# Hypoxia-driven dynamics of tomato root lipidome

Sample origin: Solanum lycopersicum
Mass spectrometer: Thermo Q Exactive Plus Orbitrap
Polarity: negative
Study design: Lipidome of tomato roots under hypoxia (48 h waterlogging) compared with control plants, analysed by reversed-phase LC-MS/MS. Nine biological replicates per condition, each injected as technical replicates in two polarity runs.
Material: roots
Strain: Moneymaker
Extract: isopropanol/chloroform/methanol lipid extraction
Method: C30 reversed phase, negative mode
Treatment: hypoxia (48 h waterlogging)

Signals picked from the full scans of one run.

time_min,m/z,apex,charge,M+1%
1.20,155.864,2.8e5,-,-
1.20,297.733,2.5e5,-,-
1.20,296.032,2.5e5,-,-
1.20,295.736,2.1e5,-,-
1.20,132.899,1.9e5,-,-
1.20,162.838,1.9e5,-,-
1.20,397.196,1.9e5,-,-
1.20,479.229,1.8e5,-,-
1.20,283.203,1.5e5,-,-
1.20,169.833,1.5e5,-,-
1.20,234.819,1.4e5,-,-
1.20,363.203,1.4e5,-,-
1.20,171.860,1.4e5,-,-
1.20,137.890,1.3e5,-,-
1.20,242.082,1.2e5,-,-
1.20,181.888,1.1e5,-,-
1.20,249.149,1.0e5,-,-
1.20,418.041,8.5e4,-,-
1.20,295.191,7.2e4,-,-
1.20,341.233,7.0e4,-,-
1.20,347.199,7.0e4,-,-
1.20,521.315,6.8e4,-,-
1.22,355.213,5.2e5,1,21
1.22,163.839,5.0e5,-,-
1.22,255.160,4.8e5,1,20
1.22,165.836,4.2e5,-,-
1.22,207.836,3.3e5,-,-
1.22,255.822,3.0e5,-,-
1.22,237.149,2.7e5,-,-
1.22,369.153,2.6e5,-,-
1.22,257.819,2.5e5,-,-
1.22,169.862,2.0e5,-,-
1.22,239.067,1.5e5,-,-
1.22,443.823,1.2e5,-,-
1.22,409.132,1.1e5,-,-
1.22,411.148,7.8e4,-,-
1.22,293.101,7.3e4,-,-
1.25,334.166,5.5e5,1,24
1.25,432.160,3.5e5,-,-
1.25,293.870,3.0e5,-,-
1.25,179.891,2.7e5,-,-
1.25,441.177,2.4e5,-,-
1.25,170.832,2.2e5,-,-
1.25,688.370,1.7e5,-,-
1.25,168.835,1.6e5,-,-
1.25,172.829,1.4e5,-,-
1.25,277.874,1.4e5,-,-
1.25,509.164,1.4e5,-,-
1.25,112.981,1.2e5,-,-
1.25,163.896,1.0e5,-,-
1.25,295.867,9.9e4,-,-
1.25,555.153,9.8e4,-,-
1.25,456.146,8.3e4,-,-
1.25,150.888,6.7e4,-,-
1.25,395.171,6.7e4,-,-
1.28,539.110,1.2e5,-,-
1.28,552.175,7.4e4,-,-
1.30,311.169,5.9e5,1,22
1.30,100.924,3.1e5,-,-
1.30,279.164,1.2e5,-,-
1.30,258.057,7.7e4,-,-
1.33,278.025,8.3e4,-,-
1.36,350.046,3.1e5,1,23
1.36,454.130,2.1e5,1,33
1.36,524.048,9.9e4,-,-
1.36,481.202,7.1e4,-,-
1.38,359.208,1.9e5,-,-
1.38,421.226,8.8e4,-,-
1.41,365.073,4.4e5,1,15
1.41,410.071,1.1e5,-,-
1.41,315.254,9.7e4,-,-
1.44,305.048,1.5e5,-,-
1.46,302.046,3.9e5,1,13
1.46,353.200,1.1e5,-,-
1.46,299.776,7.0e4,-,-
1.49,257.049,3.1e5,1,9
1.51,159.041,6.9e4,-,-
1.54,540.117,1.8e5,1,22
1.54,115.915,9.0e4,-,-
1.54,112.988,8.1e4,-,-
1.56,562.315,1.6e5,1,42
1.56,397.226,6.8e4,-,-
1.59,688.373,3.0e5,1,35
1.59,417.876,2.7e5,1,44
1.59,118.931,8.5e4,-,-
1.59,158.967,7.6e4,-,-
1.61,474.262,2.2e5,1,32
1.61,587.366,1.4e5,-,-
1.61,293.015,1.0e5,-,-
1.61,442.108,9.6e4,-,-
1.64,134.893,6.1e5,-,-
1.64,233.154,5.6e5,1,19
1.64,325.184,5.1e5,1,27
1.64,295.228,4.0e5,1,16
1.64,393.105,3.4e5,1,21
1.64,317.133,2.3e5,1,21
1.64,291.200,2.2e5,-,-
1.64,309.174,1.5e5,1,17
1.64,316.062,1.5e5,1,16
1.64,115.915,1.4e5,-,-
1.64,441.110,1.2e5,-,-
1.64,279.164,1.1e5,-,-
1.64,299.150,7.9e4,-,-
1.64,229.180,7.2e4,-,-
1.66,117.918,5.5e5,-,-
1.66,351.091,1.0e5,-,-
1.73,146.921,5.2e5,-,-
1.73,134.921,2.2e5,-,-
1.73,115.915,1.5e5,-,-
1.73,115.959,1.4e5,-,-
1.73,144.917,1.3e5,-,-
1.73,271.064,1.3e5,-,-
1.73,158.969,1.0e5,-,-
1.73,159.039,1.0e5,-,-
1.73,116.924,9.8e4,-,-
1.73,146.938,7.8e4,-,-
1.75,291.160,1.4e5,-,-
1.75,134.926,7.7e4,-,-
1.79,160.917,2.6e5,-,-
1.79,145.925,2.4e5,-,-
1.79,249.149,2.2e5,1,19
1.79,117.924,1.9e5,-,-
1.79,144.916,1.4e5,-,-
1.79,144.867,1.2e5,-,-
1.79,380.093,1.1e5,-,-
1.79,144.980,9.1e4,-,-
1.79,144.927,8.5e4,-,-
1.79,393.137,7.3e4,1,33
1.81,131.914,4.9e5,-,-
1.81,221.154,2.6e5,1,17
1.81,115.878,1.2e5,-,-
1.82,115.923,9.9e4,-,-
1.84,235.926,1.3e5,-,-
1.84,438.135,1.1e5,-,-
1.84,158.981,1.0e5,-,-
1.85,101.932,5.5e5,-,-
1.85,114.933,5.3e5,-,-
1.85,130.928,3.5e5,-,-
1.85,101.923,1.4e5,-,-
1.85,353.200,1.0e5,-,-
1.85,112.988,8.9e4,-,-
1.85,422.067,8.6e4,-,-
1.85,373.169,7.2e4,-,-
1.86,101.940,2.9e5,-,-
1.86,413.190,1.9e5,1,31
1.86,216.853,1.7e5,-,-
1.86,102.930,1.5e5,-,-
1.86,323.150,8.7e4,-,-
1.86,128.927,8.5e4,-,-
1.86,148.938,8.2e4,-,-
1.86,566.336,7.3e4,-,-
1.89,144.917,1.1e5,-,-
1.89,421.227,8.2e4,-,-
1.95,100.924,4.0e5,-,-
1.95,112.946,6.8e4,-,-
1.96,274.896,8.1e4,1,31
1.98,301.904,1.3e5,-,-
1.98,293.162,1.2e5,-,-
1.98,115.915,1.1e5,-,-
1.98,666.060,9.7e4,1,47
1.98,293.193,8.0e4,-,-
1.98,118.931,7.9e4,-,-
2.00,305.216,1.2e5,1,23
2.00,287.903,1.1e5,-,-
2.00,144.979,9.7e4,-,-
2.00,293.343,7.5e4,-,-
2.01,587.366,8.3e4,1,30
2.03,565.334,2.8e5,-,-
2.03,113.987,2.3e5,-,-
2.03,393.105,1.6e5,-,-
2.03,401.881,1.1e5,1,28
2.03,293.197,9.6e4,-,-
2.05,256.906,2.2e5,-,-
2.05,215.845,1.2e5,-,-
2.05,299.776,1.1e5,-,-
2.05,144.865,1.0e5,-,-
2.05,293.015,8.0e4,-,-
2.05,228.853,7.7e4,-,-
2.07,277.144,4.4e5,1,19
2.07,293.212,3.7e5,1,19
2.07,197.856,1.0e5,-,-
2.08,305.896,7.7e4,-,-
2.10,417.876,4.3e5,-,-
2.10,526.315,1.2e5,-,-
2.12,297.243,1.4e5,-,-
2.12,438.262,1.2e5,1,30
2.12,415.881,7.1e4,-,-
2.14,146.930,1.3e5,-,-
2.15,144.916,1.1e5,-,-
2.15,193.931,7.7e4,-,-
2.19,133.922,6.1e5,-,-
2.19,115.915,1.2e5,-,-
2.19,144.866,1.0e5,-,-
2.19,131.914,3.9e5,-,-
2.19,250.145,1.7e5,-,-
2.19,117.924,1.5e5,-,-
2.19,119.923,9.9e4,-,-
2.22,371.886,7.1e4,-,-
2.24,571.289,1.6e5,1,31
2.24,144.917,9.0e4,-,-
